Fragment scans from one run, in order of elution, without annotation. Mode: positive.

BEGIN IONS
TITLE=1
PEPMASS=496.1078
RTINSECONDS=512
226.952 7
227.969 5
230.979 43
231.988 6
232.976 22
233.980 6
243.989 4
244.994 7
248.987 7
299.030 6
300.048 7
312.045 6
337.664 6
351.190 4
422.157 100
423.161 25
424.156 44
425.159 25
426.157 7
458.134 86
459.139 21
460.132 85
461.133 23
462.129 10
463.152 7
463.217 5
494.120 7
494.571 10
END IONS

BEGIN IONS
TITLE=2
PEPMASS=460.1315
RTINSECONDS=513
233.185 5
264.966 6
301.142 7
331.671 7
353.877 6
382.220 11
383.218 6
384.225 5
411.199 5
419.200 34
420.190 100
421.192 67
421.314 5
422.190 40
423.198 4
423.764 7
424.147 5
425.704 5
457.171 12
457.319 6
458.103 8
458.159 20
458.354 5
460.128 5
END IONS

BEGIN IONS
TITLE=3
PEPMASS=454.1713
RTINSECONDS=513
418.196 100
419.198 24
420.192 29
421.194 7
454.171 14
END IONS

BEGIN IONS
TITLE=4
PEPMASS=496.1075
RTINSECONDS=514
177.042 5
226.951 10
230.977 25
231.984 7
232.976 14
244.992 6
246.994 6
271.005 6
274.023 8
275.240 6
294.123 8
420.141 7
421.702 5
422.158 91
423.164 26
424.155 43
425.160 12
426.158 6
458.134 100
458.189 7
459.138 32
460.133 88
461.136 16
462.130 13
463.159 8
494.108 5
494.568 8
496.107 8
END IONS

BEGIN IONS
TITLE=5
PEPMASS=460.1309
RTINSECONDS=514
221.013 8
232.973 5
356.664 9
382.217 4
383.228 8
384.216 15
385.213 5
389.215 7
418.193 5
419.195 36
420.192 100
421.193 44
422.147 10
422.195 30
422.271 6
423.198 9
424.155 6
424.222 5
425.372 5
438.230 5
441.089 5
457.174 20
457.313 6
458.122 8
458.165 10
458.349 6
458.459 6
END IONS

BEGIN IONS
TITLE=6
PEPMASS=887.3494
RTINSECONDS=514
382.218 11
418.195 100
419.198 26
420.193 30
421.194 8
454.172 70
455.173 16
456.169 52
457.171 12
458.165 8
END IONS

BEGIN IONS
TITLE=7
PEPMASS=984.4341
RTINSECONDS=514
553.256 100
554.261 34
555.260 14
END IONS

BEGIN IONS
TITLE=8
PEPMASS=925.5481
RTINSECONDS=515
158.960 13
226.956 19
418.201 7
422.157 45
423.160 30
424.155 25
425.159 15
426.155 10
434.086 7
454.172 7
458.132 96
459.134 22
460.131 59
461.142 21
464.143 7
494.110 100
495.118 37
496.107 86
497.114 15
498.102 17
499.109 8
671.317 13
743.924 8
767.532 7
854.318 7
922.010 29
924.000 7
925.551 71
END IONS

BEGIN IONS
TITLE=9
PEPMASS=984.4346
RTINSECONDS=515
553.256 100
554.256 24
555.261 13
END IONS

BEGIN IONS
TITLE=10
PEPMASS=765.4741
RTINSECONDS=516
127.040 8
205.030 7
243.087 10
251.205 10
252.205 8
268.970 7
270.117 8
277.189 8
292.193 7
303.249 7
311.256 9
317.292 7
336.189 7
347.220 9
419.195 7
420.188 14
441.842 8
495.292 15
496.293 17
498.276 7
509.275 84
510.276 28
552.250 8
554.282 7
640.685 8
730.570 7
761.446 8
765.476 100
END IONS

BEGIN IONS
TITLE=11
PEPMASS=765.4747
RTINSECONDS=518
90.979 4
127.043 4
158.972 5
185.046 4
226.950 6
235.210 7
241.068 4
251.201 4
285.247 6
286.255 7
288.921 5
293.166 4
304.259 7
312.264 4
454.153 6
454.179 8
495.295 10
497.280 6
498.930 4
509.275 51
510.273 16
560.872 5
566.907 6
611.553 4
623.239 4
682.302 4
692.833 4
765.479 100
END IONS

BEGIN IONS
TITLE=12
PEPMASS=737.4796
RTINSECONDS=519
191.182 7
226.970 7
271.109 6
285.236 9
288.918 6
303.156 6
305.167 17
307.158 7
311.263 6
325.238 8
355.227 6
398.132 6
442.876 8
454.168 7
454.278 8
467.257 8
468.269 10
511.290 19
512.294 7
561.449 9
561.489 10
563.431 8
572.232 7
602.876 9
612.603 7
692.760 6
735.494 11
737.482 100
END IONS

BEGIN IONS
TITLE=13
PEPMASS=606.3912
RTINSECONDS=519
166.046 33
185.119 56
227.145 47
264.122 40
277.173 36
279.121 44
290.843 39
308.069 34
313.158 37
367.343 34
375.220 39
432.752 41
449.286 40
483.818 37
493.878 35
508.236 40
514.185 35
529.236 38
531.235 100
533.241 56
541.217 44
559.234 51
591.261 51
591.318 45
592.266 48
603.408 87
604.410 52
606.388 96
END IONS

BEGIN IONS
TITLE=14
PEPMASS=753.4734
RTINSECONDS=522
226.951 14
262.149 8
264.173 8
268.092 12
292.140 8
300.076 9
301.087 24
310.206 8
315.106 14
329.128 9
373.148 8
424.224 8
429.157 8
467.261 22
468.282 14
497.297 9
539.287 17
540.290 10
595.347 9
596.341 9
610.356 9
613.878 8
626.761 9
637.386 10
693.445 9
735.464 13
751.555 9
753.471 100
END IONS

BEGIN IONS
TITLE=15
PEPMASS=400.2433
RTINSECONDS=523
152.056 12
153.060 21
166.069 7
174.128 5
180.085 7
194.108 3
195.102 3
222.132 3
245.177 3
259.122 3
277.195 4
286.309 4
304.204 9
311.261 3
340.184 4
341.189 4
345.158 3
346.257 56
347.257 10
348.258 4
364.267 27
365.266 16
366.262 4
382.231 16
383.233 7
384.233 4
385.235 3
400.244 100
END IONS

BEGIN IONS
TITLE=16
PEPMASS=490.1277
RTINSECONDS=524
132.984 5
162.934 5
165.812 7
209.918 5
230.975 6
288.925 5
289.189 5
318.161 5
338.235 5
376.929 6
392.875 6
412.844 5
416.178 22
417.187 7
418.173 7
447.225 7
452.154 100
453.159 43
453.667 5
454.152 93
455.156 23
456.153 12
458.138 14
487.356 8
488.130 11
488.258 5
488.359 5
490.129 30
END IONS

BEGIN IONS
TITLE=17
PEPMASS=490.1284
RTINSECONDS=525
288.921 4
380.204 7
416.179 22
417.187 5
418.183 4
452.157 100
453.159 35
454.153 50
455.158 18
456.150 8
457.153 5
488.132 13
490.132 21
END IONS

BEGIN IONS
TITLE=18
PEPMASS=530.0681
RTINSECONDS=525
188.105 8
230.981 13
232.974 22
245.991 11
248.965 8
258.019 8
310.926 8
359.221 8
368.095 8
420.144 46
421.138 16
422.145 26
423.151 22
456.118 100
457.124 21
458.118 63
459.117 22
460.114 31
466.062 8
466.285 8
492.099 56
493.099 27
493.909 8
494.093 56
495.093 18
496.093 22
498.088 10
528.072 8
END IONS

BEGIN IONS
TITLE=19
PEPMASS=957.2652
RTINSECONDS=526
226.949 7
348.395 4
380.196 8
397.069 4
416.180 73
417.182 30
418.176 18
419.178 9
452.156 97
452.227 4
453.159 35
454.005 4
454.152 96
454.253 5
454.799 5
455.155 20
456.149 28
457.158 10
488.132 100
489.136 39
490.130 99
491.132 40
492.124 43
493.124 18
494.119 9
496.107 5
END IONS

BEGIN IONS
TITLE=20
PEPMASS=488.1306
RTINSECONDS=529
177.121 7
221.130 7
235.966 8
333.261 9
366.251 15
368.247 10
392.094 9
398.286 8
413.240 10
416.181 29
418.166 7
421.837 8
425.352 7
433.360 9
441.335 8
443.223 10
452.154 92
453.161 33
454.154 100
455.153 7
456.150 7
482.273 8
485.274 26
485.336 7
486.277 24
486.430 8
END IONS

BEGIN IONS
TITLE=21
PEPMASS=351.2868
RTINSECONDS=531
163.155 7
171.136 6
187.147 6
190.783 6
209.191 6
213.226 8
246.112 7
295.281 6
311.294 17
313.298 6
331.308 8
332.142 9
333.276 7
336.290 7
349.193 8
349.299 9
351.286 100
END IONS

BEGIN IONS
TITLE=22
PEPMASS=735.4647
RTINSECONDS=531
158.964 7
184.074 8
191.141 7
209.188 6
226.958 9
251.212 9
261.176 6
285.245 6
298.233 8
373.267 6
419.155 6
466.675 6
467.257 21
468.275 10
509.275 13
510.278 10
518.131 6
567.863 10
719.534 6
735.465 100
END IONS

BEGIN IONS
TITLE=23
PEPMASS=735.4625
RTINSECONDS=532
135.113 4
165.159 4
197.150 4
291.190 6
312.250 4
325.229 4
349.279 4
373.260 6
420.885 4
425.274 4
436.856 4
445.291 4
465.253 5
467.263 11
468.254 6
468.504 4
509.268 16
548.281 4
575.024 4
577.805 6
597.328 4
640.629 5
643.352 4
698.644 4
712.484 4
718.297 4
729.930 5
735.466 100
END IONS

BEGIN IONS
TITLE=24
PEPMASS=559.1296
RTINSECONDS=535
188.082 6
220.932 5
263.132 5
288.921 5
301.209 34
302.213 6
372.106 5
373.274 6
420.886 4
493.146 5
539.189 5
557.392 5
559.133 100
END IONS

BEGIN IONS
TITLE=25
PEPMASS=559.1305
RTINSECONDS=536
123.081 2
191.023 1
207.029 1
226.958 2
255.203 1
299.068 2
301.211 25
302.215 9
317.107 2
329.984 2
355.059 1
366.301 2
373.102 3
390.232 2
420.354 2
421.277 2
422.331 1
466.129 1
493.390 2
522.553 2
525.829 2
526.053 2
538.760 2
551.389 2
556.489 1
557.366 3
557.414 2
559.130 100
END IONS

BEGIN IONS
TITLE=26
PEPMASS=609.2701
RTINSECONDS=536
235.211 4
301.218 4
360.251 5
430.320 4
435.216 9
436.215 6
436.373 4
450.235 5
451.242 5
462.201 5
463.211 13
477.225 17
478.236 4
478.373 4
503.244 5
533.253 6
534.260 4
535.230 5
536.243 7
548.234 6
549.988 4
550.258 28
550.361 4
551.264 13
552.268 4
591.791 4
607.425 5
609.271 100
END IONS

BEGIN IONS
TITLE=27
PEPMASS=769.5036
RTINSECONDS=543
153.137 8
158.959 8
213.221 8
220.906 8
226.953 19
235.200 12
236.212 7
243.085 7
267.054 7
293.202 7
312.872 8
320.287 9
354.895 7
371.251 7
424.900 7
456.277 8
483.292 7
509.285 7
511.287 46
512.292 23
533.336 7
566.902 7
639.843 8
699.095 8
752.835 7
766.473 10
766.526 11
769.504 100
END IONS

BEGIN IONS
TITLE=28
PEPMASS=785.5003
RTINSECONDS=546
226.948 22
245.177 9
257.175 9
301.088 11
315.112 9
322.894 10
325.222 10
351.153 9
362.928 9
375.099 9
413.215 39
414.218 11
485.242 10
500.274 10
509.259 18
527.292 11
571.317 21
572.301 21
585.327 9
615.487 12
627.372 22
628.287 9
640.423 13
641.377 11
648.695 10
699.439 10
712.442 13
785.501 100
END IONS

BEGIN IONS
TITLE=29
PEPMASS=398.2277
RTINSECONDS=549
169.055 7
170.059 4
182.063 7
362.252 100
363.256 25
364.253 5
398.228 91
END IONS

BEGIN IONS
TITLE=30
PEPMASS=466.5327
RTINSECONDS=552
105.069 6
158.957 6
170.957 6
233.977 6
242.297 7
251.983 6
262.927 5
287.145 7
298.135 6
303.145 8
328.133 7
331.226 7
353.260 6
354.211 7
358.211 6
394.207 6
400.805 6
401.220 9
422.987 6
423.212 6
426.165 10
427.166 10
428.173 15
430.176 7
439.198 6
464.145 21
464.379 7
466.532 100
END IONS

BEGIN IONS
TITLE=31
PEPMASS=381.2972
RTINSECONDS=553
112.944 4
179.178 5
226.233 4
226.955 4
240.161 6
255.162 4
257.114 4
295.189 4
305.242 4
305.903 4
332.818 4
357.202 4
378.299 5
378.779 5
379.182 4
379.296 4
381.298 100
END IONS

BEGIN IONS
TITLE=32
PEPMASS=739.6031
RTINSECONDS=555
216.111 4
283.175 4
381.299 100
382.301 17
383.257 5
383.302 11
423.349 4
431.308 5
445.085 4
498.919 4
635.431 4
648.750 4
714.270 4
END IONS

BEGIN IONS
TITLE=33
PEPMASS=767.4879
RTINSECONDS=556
109.100 6
184.075 6
226.949 16
244.215 6
252.204 5
291.199 9
292.202 5
325.240 5
362.916 7
384.230 4
407.185 6
413.252 5
430.176 5
430.905 10
441.293 5
461.342 5
489.094 6
498.897 9
509.270 41
510.272 10
566.252 6
566.883 5
682.322 5
708.474 5
763.510 11
764.519 10
765.492 10
767.491 100
END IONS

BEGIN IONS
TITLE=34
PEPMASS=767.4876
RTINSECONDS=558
123.122 4
212.087 4
223.219 3
226.952 7
236.205 4
243.080 5
291.194 4
360.332 4
381.084 3
447.201 4
481.270 4
497.306 5
498.902 5
499.898 4
509.271 39
510.279 10
511.279 3
513.265 4
526.393 4
540.842 4
560.868 4
629.861 4
732.924 4
736.420 4
763.519 4
764.495 4
765.517 6
767.492 100
END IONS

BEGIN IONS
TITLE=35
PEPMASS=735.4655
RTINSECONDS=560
187.074 17
191.051 22
209.114 19
226.952 43
243.088 21
285.246 16
351.083 18
378.237 44
381.299 100
382.298 65
382.834 19
397.101 17
469.288 16
495.582 18
511.293 27
511.340 20
519.435 15
522.599 13
573.408 19
577.706 19
591.265 20
597.048 19
619.380 18
650.319 21
665.403 21
694.685 19
END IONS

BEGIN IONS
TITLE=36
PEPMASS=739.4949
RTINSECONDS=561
128.953 4
134.021 3
185.038 3
185.081 4
205.098 4
243.081 4
246.859 4
285.247 11
326.242 4
351.869 3
368.022 4
381.296 32
385.234 3
385.310 3
469.276 14
472.762 3
496.785 4
511.288 18
512.290 3
559.406 4
577.470 4
598.862 3
630.279 4
671.205 4
701.382 3
703.893 4
737.547 4
739.495 100
END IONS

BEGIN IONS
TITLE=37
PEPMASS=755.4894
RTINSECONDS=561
226.952 7
243.085 8
315.111 10
317.207 5
330.143 6
342.122 7
343.143 6
347.195 6
363.241 6
364.271 7
380.252 5
383.172 7
399.205 6
413.212 12
469.271 14
470.292 14
541.298 28
542.296 26
583.350 8
597.356 7
598.361 6
599.388 6
608.358 6
611.362 7
639.403 7
681.412 6
700.692 6
755.492 100
END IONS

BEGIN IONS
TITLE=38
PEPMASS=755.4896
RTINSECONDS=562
226.955 4
291.226 4
301.083 5
315.108 4
413.217 7
415.152 4
429.167 8
461.360 6
469.276 15
470.277 6
471.206 5
485.237 4
507.389 4
509.267 5
541.296 28
542.298 12
543.299 4
555.318 6
583.341 7
584.345 5
585.359 5
597.360 10
598.365 5
611.373 5
639.410 5
681.419 4
737.480 4
755.489 100
END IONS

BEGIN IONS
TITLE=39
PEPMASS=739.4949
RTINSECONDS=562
91.032 3
179.148 3
211.205 3
212.207 3
239.223 2
262.915 2
285.243 5
288.924 3
298.165 2
305.175 3
305.227 3
309.243 4
323.100 3
341.886 3
380.271 3
381.299 15
381.374 3
382.070 3
382.304 5
385.235 4
469.275 11
479.710 2
500.208 3
511.287 21
512.287 8
577.466 3
736.347 3
739.494 100
END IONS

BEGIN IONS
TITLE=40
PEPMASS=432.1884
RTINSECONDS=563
121.103 2
126.038 6
158.966 6
169.054 3
175.096 2
182.062 3
196.076 5
201.045 3
226.950 4
228.972 2
235.092 2
252.128 2
266.156 2
283.128 2
319.199 3
332.103 2
338.167 3
339.172 2
340.164 3
360.233 3
365.312 2
374.161 2
388.846 3
396.213 35
397.214 14
398.208 12
425.499 3
432.188 100
END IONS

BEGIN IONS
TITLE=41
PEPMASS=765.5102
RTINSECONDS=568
95.087 5
111.119 6
137.066 4
158.964 7
189.086 5
219.211 5
220.965 5
226.950 8
230.936 5
231.012 5
244.087 5
251.197 4
293.213 5
362.925 5
430.919 6
456.273 5
492.904 4
495.292 13
496.298 11
498.288 5
509.267 12
511.284 20
513.297 6
603.459 6
629.789 4
702.199 5
715.941 5
765.513 100
END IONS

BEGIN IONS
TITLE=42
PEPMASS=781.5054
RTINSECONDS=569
185.040 4
226.952 4
301.092 5
315.108 3
373.110 5
413.213 5
414.217 3
457.203 3
483.224 4
484.229 4
487.372 4
488.383 3
495.291 8
496.297 3
510.274 3
541.294 4
567.315 18
568.318 7
569.326 3
581.332 3
609.359 5
623.378 7
637.399 7
667.413 3
695.433 3
763.495 6
779.495 3
781.507 100
END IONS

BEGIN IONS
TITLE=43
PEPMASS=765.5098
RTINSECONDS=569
97.024 1
145.048 3
158.962 1
185.038 2
226.950 3
237.234 1
243.084 2
251.238 1
273.172 1
288.926 2
293.199 1
309.239 2
311.262 2
495.293 18
496.290 4
497.300 2
498.292 2
511.289 15
512.295 4
513.285 3
515.304 2
638.526 2
640.337 2
728.490 1
730.981 2
763.523 2
763.754 1
765.511 100
END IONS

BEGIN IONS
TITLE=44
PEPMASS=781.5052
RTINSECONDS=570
185.045 4
243.079 3
301.090 3
311.263 3
315.105 5
355.145 2
373.114 4
389.265 3
411.202 2
413.211 6
471.228 2
485.236 2
487.374 5
495.293 12
496.298 3
497.310 2
509.270 2
567.313 17
568.320 6
581.322 3
609.361 4
623.375 4
637.386 3
665.423 2
695.440 3
707.432 7
708.433 3
781.508 100
END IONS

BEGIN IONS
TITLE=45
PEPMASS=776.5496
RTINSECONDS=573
121.107 6
149.130 6
243.092 6
301.086 10
309.201 6
309.243 8
311.259 7
373.111 6
413.214 7
429.174 8
439.081 6
453.207 15
493.390 7
495.293 29
509.276 8
511.244 10
511.280 8
545.455 11
563.454 7
567.315 14
581.323 7
595.353 6
623.372 10
637.384 6
679.442 7
707.434 100
763.500 8
776.558 8
END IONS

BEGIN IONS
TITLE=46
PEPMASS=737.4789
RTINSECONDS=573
128.059 2
177.140 2
212.213 2
223.222 2
226.953 4
233.073 2
243.085 2
257.175 4
291.192 5
304.154 2
309.243 2
310.150 2
311.256 5
325.239 3
326.231 2
381.298 4
440.879 2
469.278 9
470.272 3
493.386 2
497.301 2
509.272 16
510.269 2
511.283 2
549.760 2
575.433 2
724.565 2
737.479 100
END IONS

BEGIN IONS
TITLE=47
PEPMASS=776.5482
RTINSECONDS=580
122.057 6
129.059 9
202.994 6
217.183 5
226.952 6
237.219 11
257.168 6
311.258 17
315.119 7
365.232 6
420.220 5
425.180 12
459.348 6
493.390 5
495.293 36
496.296 8
522.590 5
548.458 5
554.317 7
563.462 11
564.466 7
567.323 7
668.412 6
679.402 100
680.398 14
707.428 6
761.955 6
763.506 13
END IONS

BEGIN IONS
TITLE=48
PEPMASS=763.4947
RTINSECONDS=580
123.119 1
161.130 1
237.160 2
237.218 1
291.192 3
292.209 2
311.258 2
312.285 1
325.239 2
327.250 1
362.927 1
483.060 1
487.185 1
490.305 1
492.887 1
495.296 13
496.296 3
497.285 2
509.271 6
510.270 4
511.289 2
560.706 1
562.453 2
571.269 1
601.436 1
601.487 1
752.290 1
763.496 100
END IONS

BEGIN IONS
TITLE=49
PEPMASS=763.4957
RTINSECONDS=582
149.139 1
152.156 1
226.952 2
243.082 1
285.246 1
291.196 5
301.184 1
311.257 3
347.220 2
348.219 2
357.149 1
391.189 1
425.139 1
495.295 14
496.294 5
497.303 1
509.272 19
510.275 8
511.290 2
571.302 1
599.257 1
602.447 2
602.494 1
638.233 1
697.262 2
698.273 3
758.494 1
763.497 100
END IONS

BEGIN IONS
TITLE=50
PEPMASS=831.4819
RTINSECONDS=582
94.133 12
188.031 9
423.196 10
425.229 8
425.890 9
443.215 8
451.216 8
452.096 9
475.288 10
495.298 10
503.254 8
509.272 10
510.272 8
550.250 8
564.426 8
637.235 28
639.295 8
655.243 15
658.285 8
697.259 9
763.496 100
764.501 41
765.241 8
765.501 41
785.476 11
786.470 9
798.428 8
811.438 8
END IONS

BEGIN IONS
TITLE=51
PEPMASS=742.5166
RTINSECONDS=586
97.105 7
109.102 8
113.094 16
141.128 10
155.109 15
173.129 8
223.207 21
251.202 17
251.229 10
252.210 9
311.262 43
312.259 10
325.237 37
326.242 17
327.251 7
381.290 14
382.306 12
469.278 8
561.453 100
562.455 65
563.451 11
564.470 8
579.461 8
580.470 9
738.485 12
739.483 15
740.469 10
740.508 12
END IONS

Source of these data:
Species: Cyanobacteria
Mass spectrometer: maXis
Preparation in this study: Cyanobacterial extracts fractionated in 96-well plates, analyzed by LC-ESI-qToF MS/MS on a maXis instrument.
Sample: method: LC-ESI-qToF MS/MS, maXis
Data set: Cyanobacteria
Accession: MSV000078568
